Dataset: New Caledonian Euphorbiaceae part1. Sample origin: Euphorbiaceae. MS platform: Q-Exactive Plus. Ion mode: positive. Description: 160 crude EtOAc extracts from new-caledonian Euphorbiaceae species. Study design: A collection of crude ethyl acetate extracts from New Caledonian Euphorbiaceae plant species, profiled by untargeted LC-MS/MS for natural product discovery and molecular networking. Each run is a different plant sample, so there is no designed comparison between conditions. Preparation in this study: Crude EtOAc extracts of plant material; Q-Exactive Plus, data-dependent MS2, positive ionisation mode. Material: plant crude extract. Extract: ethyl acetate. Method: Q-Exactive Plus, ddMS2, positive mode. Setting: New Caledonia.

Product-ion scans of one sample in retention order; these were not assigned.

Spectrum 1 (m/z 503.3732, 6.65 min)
-----
> 69.0704|57
> 81.0702|47
> 95.0858|97
> 107.0857|80
> 109.1015|57
> 111.1170|100
> 119.0855|60
> 121.1012|63
> 133.1011|71
> 135.1167|49
> 147.1167|40
> 159.1168|38
> 175.1122|36
> 175.1479|46
-----

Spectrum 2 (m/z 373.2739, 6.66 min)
-----
> 81.0704|23
> 93.0702|23
> 95.0858|42
> 107.0858|55
> 109.1013|34
> 121.1013|51
> 123.0805|44
> 135.1167|100
> 149.1324|30
> 151.1116|34
> 185.1322|27
> 199.1480|30
> 213.1637|23
> 295.2418|39
-----

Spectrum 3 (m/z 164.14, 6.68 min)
-----
> 63.9804|2
> 72.9377|16
> 90.9481|7
> 95.0858|2
> 99.9484|2
> 107.0858|2
> 113.9638|64
> 114.9650|1
> 115.9431|1
> 121.1012|1
> 131.9742|18
> 135.1038|1
> 154.9902|1
> 164.1432|100
-----

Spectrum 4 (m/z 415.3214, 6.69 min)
-----
> 81.0704|58
> 95.0858|100
> 107.0857|75
> 109.1014|78
> 119.0856|40
> 121.1013|66
> 123.1168|52
> 135.1168|74
> 137.1324|57
> 147.1167|97
> 161.1323|58
> 191.1792|99
> 203.1792|42
> 223.1480|44
-----

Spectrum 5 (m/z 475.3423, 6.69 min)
-----
> 81.0704|40
> 95.0858|82
> 107.0858|54
> 109.1014|56
> 119.0855|37
> 121.1011|61
> 123.1171|51
> 133.1013|28
> 135.1165|52
> 147.1166|45
> 149.1323|28
> 161.1322|29
> 189.1639|40
> 191.1791|100
-----

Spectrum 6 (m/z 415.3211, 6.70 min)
-----
> 81.0703|63
> 95.0858|96
> 107.0857|92
> 109.1012|83
> 119.0855|43
> 121.1011|64
> 123.1168|53
> 133.1010|43
> 135.1167|83
> 137.1323|54
> 147.1165|100
> 149.1324|40
> 161.1321|51
> 191.1792|91
-----

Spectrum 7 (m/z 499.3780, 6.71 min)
-----
> 81.0703|47
> 95.0858|100
> 107.0856|59
> 109.1013|78
> 119.0856|43
> 121.1011|69
> 123.1165|47
> 133.1010|51
> 135.1167|86
> 147.1164|39
> 175.1471|34
> 189.1635|53
> 191.1788|49
> 499.3825|82
-----

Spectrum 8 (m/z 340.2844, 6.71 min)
-----
> 55.0549|32
> 57.0705|28
> 60.0450|100
> 67.0548|26
> 69.0704|68
> 81.0703|40
> 83.0859|64
> 95.0857|50
> 97.1014|54
> 109.1012|35
> 142.1589|33
> 280.2632|33
> 298.2738|73
> 340.2838|28
-----

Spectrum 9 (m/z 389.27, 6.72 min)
-----
> 81.0702|54
> 93.0702|45
> 95.0856|86
> 107.0857|46
> 119.0856|48
> 121.1011|65
> 135.1165|91
> 145.1012|51
> 147.1165|69
> 159.1164|65
> 161.1320|54
> 173.1324|100
> 283.2415|97
> 293.2259|73
-----

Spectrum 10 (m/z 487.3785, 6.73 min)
-----
> 83.0859|65
> 93.0701|58
> 95.0858|61
> 107.0857|45
> 109.1014|69
> 111.0805|64
> 119.0854|45
> 121.1012|51
> 129.0909|100
> 133.1012|43
> 137.0960|70
> 155.1064|94
> 189.1634|49
> 191.1792|75
-----

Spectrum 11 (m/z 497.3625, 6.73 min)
-----
> 81.0703|45
> 93.0702|50
> 95.0857|70
> 107.0855|49
> 109.1013|48
> 119.0856|35
> 121.1011|52
> 123.1168|31
> 133.1011|34
> 135.1163|46
> 187.1475|32
> 189.1635|36
> 191.1790|44
> 497.3646|100
-----

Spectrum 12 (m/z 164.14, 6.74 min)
-----
> 72.9376|16
> 81.0703|1
> 90.9480|7
> 95.0494|2
> 95.0857|1
> 100.0244|1
> 107.0855|2
> 113.9638|59
> 114.9649|1
> 131.9741|17
> 133.9535|2
> 140.9843|2
> 164.1431|100
-----

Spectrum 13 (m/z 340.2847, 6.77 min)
-----
> 55.0549|9
> 57.0706|14
> 60.0451|37
> 69.0705|23
> 71.0861|11
> 81.0703|16
> 83.0860|22
> 95.0859|20
> 97.1015|16
> 109.1014|15
> 142.1590|18
> 280.2633|42
> 298.2739|100
> 299.2768|9
-----

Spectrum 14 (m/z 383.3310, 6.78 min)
-----
> 81.0703|64
> 95.0858|100
> 107.0857|45
> 109.1014|68
> 119.0856|36
> 121.1013|35
> 123.1168|46
> 133.1012|33
> 135.1166|40
> 137.1326|44
> 147.1168|30
> 149.1324|35
> 159.1168|27
> 161.1323|25
-----

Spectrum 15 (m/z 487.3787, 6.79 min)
-----
> 81.0703|55
> 83.0859|58
> 93.0702|60
> 95.0858|83
> 109.1013|73
> 111.0806|55
> 121.1013|56
> 129.0911|100
> 133.1013|57
> 135.1169|53
> 137.0959|66
> 155.1063|72
> 189.1637|50
> 191.1796|71
-----

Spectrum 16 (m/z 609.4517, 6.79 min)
-----
> 67.0548|67
> 69.0704|51
> 81.0703|100
> 93.0702|68
> 95.0857|81
> 107.0859|66
> 109.1013|63
> 119.0856|52
> 121.1013|64
> 133.1012|55
> 145.1013|52
> 159.1169|51
> 171.1163|53
> 183.1168|59
-----

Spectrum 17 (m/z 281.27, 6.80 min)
-----
> 55.0549|33
> 57.0706|41
> 67.0548|50
> 69.0705|85
> 81.0703|90
> 83.0860|81
> 95.0859|100
> 97.1015|60
> 109.1013|67
> 121.1012|25
> 123.1170|30
> 133.1012|26
> 135.1169|24
> 245.2262|26
-----

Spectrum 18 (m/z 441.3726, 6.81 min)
-----
> 81.0703|74
> 95.0859|100
> 107.0858|54
> 109.1014|74
> 119.0857|33
> 121.1012|61
> 123.1169|56
> 133.1010|33
> 135.1168|62
> 137.1325|41
> 149.1322|34
> 161.1323|35
> 189.1637|33
> 191.1794|62
-----

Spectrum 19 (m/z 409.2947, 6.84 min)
-----
> 55.0549|31
> 67.0548|34
> 69.0704|64
> 81.0703|58
> 83.0495|62
> 83.0859|40
> 95.0858|71
> 97.1014|31
> 107.0857|27
> 109.1013|48
> 111.0442|100
> 119.0855|27
> 133.1010|26
> 147.1166|27
-----

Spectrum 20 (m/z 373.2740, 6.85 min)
-----
> 67.0548|22
> 69.0705|21
> 81.0704|30
> 83.0860|17
> 95.0859|32
> 105.0702|19
> 107.0493|21
> 131.0856|22
> 133.0647|100
> 145.0645|18
> 147.0803|40
> 149.0596|17
> 161.0961|19
> 355.2633|26
-----

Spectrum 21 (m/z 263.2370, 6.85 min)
-----
> 67.0548|61
> 69.0704|25
> 81.0703|100
> 83.0859|25
> 93.0702|30
> 95.0859|90
> 107.0859|23
> 109.1014|67
> 121.1013|29
> 123.1169|27
> 133.1012|25
> 147.1165|24
> 245.2260|26
> 263.2368|31
-----

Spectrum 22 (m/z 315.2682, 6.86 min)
-----
> 81.0703|51
> 95.0858|90
> 107.0858|49
> 109.1014|63
> 121.1013|38
> 123.1169|47
> 135.1166|35
> 137.1324|57
> 159.1166|39
> 161.1322|33
> 173.1322|32
> 201.1635|37
> 297.2571|100
> 315.2678|72
-----

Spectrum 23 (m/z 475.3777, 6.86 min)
-----
> 95.0859|49
> 107.0858|37
> 109.1014|31
> 111.1170|23
> 121.1012|41
> 123.1169|29
> 133.1011|23
> 149.1324|44
> 161.1322|23
> 167.1429|26
> 177.1635|100
> 195.1743|59
> 201.1637|54
> 223.1690|29
-----

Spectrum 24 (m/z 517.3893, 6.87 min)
-----
> 67.0548|43
> 81.0703|88
> 93.0702|54
> 95.0858|100
> 107.0857|73
> 109.1013|70
> 119.0855|53
> 121.1012|64
> 133.1010|59
> 135.1167|69
> 145.1010|47
> 147.1167|50
> 173.1324|47
> 191.1794|59
-----

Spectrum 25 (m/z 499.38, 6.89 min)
-----
> 81.0703|58
> 93.0702|53
> 95.0858|100
> 107.0858|89
> 109.1013|100
> 119.0854|66
> 121.1013|84
> 133.1012|81
> 135.1167|90
> 147.1170|55
> 161.1323|57
> 189.1636|65
> 191.1795|73
> 499.3759|73
-----

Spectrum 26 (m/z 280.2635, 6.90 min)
-----
> 55.0548|22
> 57.0706|29
> 63.9204|37
> 67.0548|56
> 69.0704|59
> 81.0703|96
> 83.0859|50
> 95.0859|100
> 97.1015|39
> 107.0858|22
> 109.1013|61
> 121.1014|20
> 123.1168|27
> 245.2267|26
-----

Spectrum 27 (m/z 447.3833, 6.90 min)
-----
> 81.0703|52
> 93.0702|29
> 95.0858|90
> 107.0858|48
> 109.1014|56
> 121.1012|71
> 123.1169|95
> 135.1169|53
> 137.1322|39
> 149.1324|54
> 167.1429|37
> 177.1636|100
> 191.1791|35
> 195.1744|55
-----

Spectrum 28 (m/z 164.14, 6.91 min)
-----
> 72.9377|17
> 81.0704|3
> 90.9481|7
> 93.0701|2
> 95.0860|2
> 107.0858|3
> 113.9638|64
> 119.0858|1
> 121.1013|2
> 131.9742|18
> 133.9537|2
> 140.9843|5
> 147.1167|2
> 164.1432|100
-----

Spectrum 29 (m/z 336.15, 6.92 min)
-----
> 131.0001|20
> 155.0002|23
> 157.0157|61
> 159.0112|24
> 167.0002|18
> 169.0158|34
> 170.9950|31
> 174.9900|76
> 176.9853|34
> 185.0107|39
> 189.0055|100
> 191.0006|49
> 203.0212|27
> 225.0415|36
-----

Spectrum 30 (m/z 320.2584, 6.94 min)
-----
> 79.0547|4
> 81.0704|6
> 93.0703|7
> 95.0858|5
> 96.0810|4
> 107.0857|5
> 108.0811|6
> 119.0857|4
> 121.1012|4
> 122.0966|9
> 136.1122|5
> 137.1198|11
> 302.2472|12
> 320.2582|100
-----

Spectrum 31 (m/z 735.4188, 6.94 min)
-----
> 181.0715|4
> 237.0848|3
> 253.0797|5
> 370.1987|3
> 441.2365|15
> 457.2310|100
> 458.2340|13
> 471.2116|3
> 472.2173|3
> 499.2401|3
> 513.2571|5
> 514.2636|6
> 679.3555|9
> 735.4174|47
-----

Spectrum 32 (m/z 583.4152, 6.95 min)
-----
> 93.0703|58
> 95.0859|51
> 105.0701|51
> 107.0858|56
> 119.0857|69
> 121.1013|70
> 133.1012|55
> 145.1012|53
> 151.0755|42
> 157.1012|61
> 165.0910|100
> 171.1167|42
> 203.1430|42
> 221.1536|54
-----

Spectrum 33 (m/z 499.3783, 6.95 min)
-----
> 63.9401|43
> 81.0705|46
> 95.0861|100
> 107.0860|63
> 109.1016|91
> 119.0858|64
> 121.1016|76
> 133.1016|73
> 135.1170|77
> 147.1171|53
> 161.1328|51
> 189.1641|69
> 191.1798|87
> 499.3724|100
-----

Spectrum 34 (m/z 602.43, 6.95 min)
-----
> 81.0705|51
> 93.0705|81
> 95.0861|59
> 105.0704|59
> 107.0861|89
> 119.0860|86
> 121.1016|90
> 133.1015|66
> 145.1015|86
> 157.1015|92
> 159.1174|58
> 165.0913|100
> 171.1173|50
> 221.1542|58
-----

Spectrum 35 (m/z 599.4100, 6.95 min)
-----
> 93.0704|52
> 105.0704|46
> 107.0860|62
> 119.0859|67
> 121.1016|76
> 133.1015|50
> 145.1014|72
> 157.1015|82
> 159.1171|48
> 165.0913|100
> 171.1170|53
> 203.1433|51
> 221.1541|62
> 233.1538|59
-----

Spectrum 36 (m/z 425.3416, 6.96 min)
-----
> 81.0703|76
> 95.0859|100
> 105.0701|62
> 107.0858|59
> 109.1014|59
> 119.0856|88
> 121.1013|58
> 133.1012|55
> 135.1169|41
> 147.1167|42
> 159.1167|44
> 161.1323|50
> 175.1479|48
> 191.1792|69
-----

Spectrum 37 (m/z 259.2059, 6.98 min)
-----
> 69.0705|29
> 71.0498|23
> 85.0653|23
> 95.0859|16
> 119.0858|34
> 123.1170|28
> 133.1013|25
> 145.1012|26
> 159.1170|30
> 161.1325|24
> 175.1483|100
> 185.1327|19
> 201.1639|31
> 259.2058|45
-----

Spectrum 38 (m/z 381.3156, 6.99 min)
-----
> 81.0704|48
> 93.0703|28
> 95.0859|70
> 105.0702|28
> 107.0858|100
> 109.1014|40
> 121.1013|40
> 133.1011|30
> 135.1169|42
> 147.1167|40
> 149.1324|32
> 159.1167|34
> 189.1638|67
> 191.1793|35
-----

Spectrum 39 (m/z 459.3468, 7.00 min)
-----
> 81.0703|34
> 95.0858|61
> 107.0857|100
> 109.1013|55
> 119.0856|34
> 121.1012|43
> 135.1167|45
> 147.1166|34
> 159.1166|39
> 161.1323|40
> 189.1635|82
> 191.1792|73
> 201.1632|34
> 297.2572|54
-----

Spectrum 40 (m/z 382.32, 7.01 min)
-----
> 81.0704|50
> 93.0703|34
> 95.0860|73
> 105.0703|32
> 107.0859|100
> 109.1015|45
> 119.0857|31
> 121.1014|44
> 133.1013|33
> 135.1169|44
> 147.1169|39
> 159.1170|32
> 189.1638|63
> 191.1796|33
-----

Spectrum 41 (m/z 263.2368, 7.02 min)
-----
> 67.0548|73
> 69.0705|22
> 81.0703|99
> 83.0859|22
> 93.0702|24
> 95.0859|100
> 107.0858|16
> 109.1014|55
> 121.1013|23
> 123.1169|26
> 133.1011|22
> 147.1167|16
> 245.2262|18
> 263.2365|21
-----

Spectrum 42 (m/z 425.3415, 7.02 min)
-----
> 81.0703|77
> 95.0858|100
> 105.0700|56
> 107.0857|54
> 109.1013|55
> 119.0856|89
> 121.1012|50
> 133.1011|49
> 135.1167|49
> 147.1164|43
> 159.1167|43
> 161.1322|45
> 175.1482|46
> 191.1792|61
-----

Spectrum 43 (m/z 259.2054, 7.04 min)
-----
> 69.0705|26
> 71.0498|20
> 85.0653|21
> 95.0858|17
> 119.0857|34
> 123.1169|27
> 133.1012|26
> 145.1010|27
> 159.1169|28
> 161.1325|21
> 175.1481|100
> 185.1326|20
> 201.1638|30
> 259.2056|40
-----

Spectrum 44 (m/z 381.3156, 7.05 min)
-----
> 81.0704|59
> 95.0859|74
> 105.0701|36
> 107.0858|100
> 109.1014|51
> 119.0855|35
> 121.1013|53
> 133.1011|35
> 135.1168|37
> 145.1011|34
> 147.1167|45
> 159.1168|36
> 189.1637|58
> 191.1792|39
-----

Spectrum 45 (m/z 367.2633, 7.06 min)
-----
> 81.0703|13
> 91.0546|100
> 93.0702|11
> 95.0859|15
> 105.0702|11
> 107.0857|11
> 117.0700|16
> 121.1012|10
> 141.0697|14
> 155.0853|11
> 169.1011|15
> 174.9897|9
> 183.1162|10
> 189.0053|10
-----

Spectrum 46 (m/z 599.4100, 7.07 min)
-----
> 93.0702|56
> 105.0701|42
> 107.0858|64
> 119.0856|63
> 121.1013|96
> 133.1011|54
> 145.1011|66
> 157.1010|67
> 159.1167|47
> 165.0909|100
> 167.1065|65
> 203.1428|46
> 221.1536|63
> 233.1532|95
-----

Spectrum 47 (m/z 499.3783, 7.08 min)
-----
> 81.0703|94
> 95.0858|100
> 99.0808|52
> 107.0857|75
> 109.1014|84
> 119.0856|55
> 121.1012|86
> 123.1169|51
> 125.0961|81
> 133.1011|61
> 135.1166|100
> 147.1167|56
> 189.1636|100
> 191.1791|84
-----

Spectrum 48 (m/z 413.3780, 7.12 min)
-----
> 69.0705|33
> 81.0705|29
> 83.0861|23
> 95.0860|87
> 107.0859|42
> 109.1015|100
> 111.1172|24
> 121.1014|50
> 123.1170|44
> 135.1169|41
> 191.1796|20
> 203.1797|25
> 205.1953|51
> 217.1950|37
-----

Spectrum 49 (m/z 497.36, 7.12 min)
-----
> 81.0704|58
> 93.0702|40
> 95.0859|90
> 107.0858|67
> 109.1015|64
> 119.0859|46
> 121.1013|100
> 133.1013|62
> 135.1170|89
> 161.1329|43
> 175.1480|44
> 189.1638|54
> 191.1796|62
> 497.3665|82
-----

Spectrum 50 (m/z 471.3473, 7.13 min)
-----
> 81.0703|11
> 95.0859|10
> 109.1013|9
> 121.1013|8
> 123.1170|7
> 215.1432|11
> 221.1536|7
> 229.1587|100
> 230.1621|12
> 233.1535|19
> 247.1691|19
> 283.2056|12
> 453.3362|30
> 454.3398|8
-----

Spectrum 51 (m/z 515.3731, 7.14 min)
-----
> 81.0703|55
> 93.0702|42
> 95.0859|100
> 107.0857|63
> 109.1014|72
> 113.0598|41
> 119.0856|57
> 121.1012|80
> 133.1012|61
> 135.1167|78
> 161.1323|46
> 189.1638|91
> 191.1792|89
> 515.3727|56
-----

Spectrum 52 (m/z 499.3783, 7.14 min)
-----
> 81.0705|49
> 95.0860|79
> 107.0859|64
> 109.1015|79
> 119.0858|75
> 121.1015|71
> 123.1170|42
> 133.1013|55
> 135.1171|73
> 147.1171|45
> 159.1169|65
> 173.1326|48
> 189.1638|51
> 191.1797|100
-----

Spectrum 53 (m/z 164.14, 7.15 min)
-----
> 63.9282|2
> 72.9376|18
> 90.9480|8
> 99.9482|1
> 107.0857|2
> 113.9637|71
> 115.9430|2
> 131.9741|21
> 133.9530|2
> 154.9899|2
> 164.1431|100
-----

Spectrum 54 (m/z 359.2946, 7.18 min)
-----
> 81.0703|33
> 95.0858|65
> 107.0857|26
> 109.1013|51
> 121.1012|28
> 147.1168|34
> 149.1324|30
> 161.1322|60
> 175.1482|32
> 189.1636|79
> 191.1796|31
> 203.1793|44
> 217.1950|67
> 299.2731|100
-----

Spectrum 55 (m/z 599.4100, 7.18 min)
-----
> 81.0704|49
> 93.0703|57
> 95.0859|52
> 107.0858|70
> 119.0855|65
> 121.1011|100
> 133.1011|53
> 145.1012|80
> 157.1009|70
> 165.0909|92
> 167.1065|60
> 171.1166|56
> 221.1536|52
> 233.1533|95
-----

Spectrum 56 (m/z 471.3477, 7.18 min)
-----
> 63.9430|21
> 81.0703|20
> 95.0858|29
> 107.0858|20
> 109.1013|28
> 121.1013|19
> 215.1427|18
> 217.1583|25
> 229.1583|100
> 230.1615|16
> 233.1536|26
> 247.1687|19
> 453.3365|37
> 471.3416|15
-----

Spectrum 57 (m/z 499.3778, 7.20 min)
-----
> 81.0703|48
> 95.0858|100
> 107.0857|67
> 109.1013|100
> 119.0855|59
> 121.1012|77
> 123.1168|75
> 133.1012|54
> 135.1167|78
> 149.1325|44
> 161.1323|43
> 175.1479|41
> 189.1636|86
> 191.1792|77
-----

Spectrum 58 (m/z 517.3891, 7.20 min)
-----
> 81.0703|37
> 95.0858|80
> 107.0858|61
> 109.1013|62
> 119.0854|34
> 121.1013|47
> 123.1168|36
> 133.1013|29
> 135.1167|65
> 147.1169|36
> 149.1324|33
> 189.1638|58
> 191.1794|100
> 203.1797|28
-----

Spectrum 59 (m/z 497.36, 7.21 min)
-----
> 81.0704|35
> 93.0703|36
> 95.0859|70
> 107.0859|50
> 109.1015|48
> 119.0858|38
> 121.1014|53
> 123.1170|29
> 133.1013|43
> 135.1169|74
> 187.1482|30
> 189.1637|43
> 191.1790|41
> 497.3647|100
-----

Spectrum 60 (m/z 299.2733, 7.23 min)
-----
> 81.0704|44
> 95.0859|100
> 107.0858|42
> 109.1015|98
> 119.0858|38
> 121.1014|41
> 135.1169|39
> 147.1168|47
> 161.1324|63
> 175.1483|35
> 189.1638|45
> 191.1793|37
> 203.1794|36
> 299.2731|77
-----
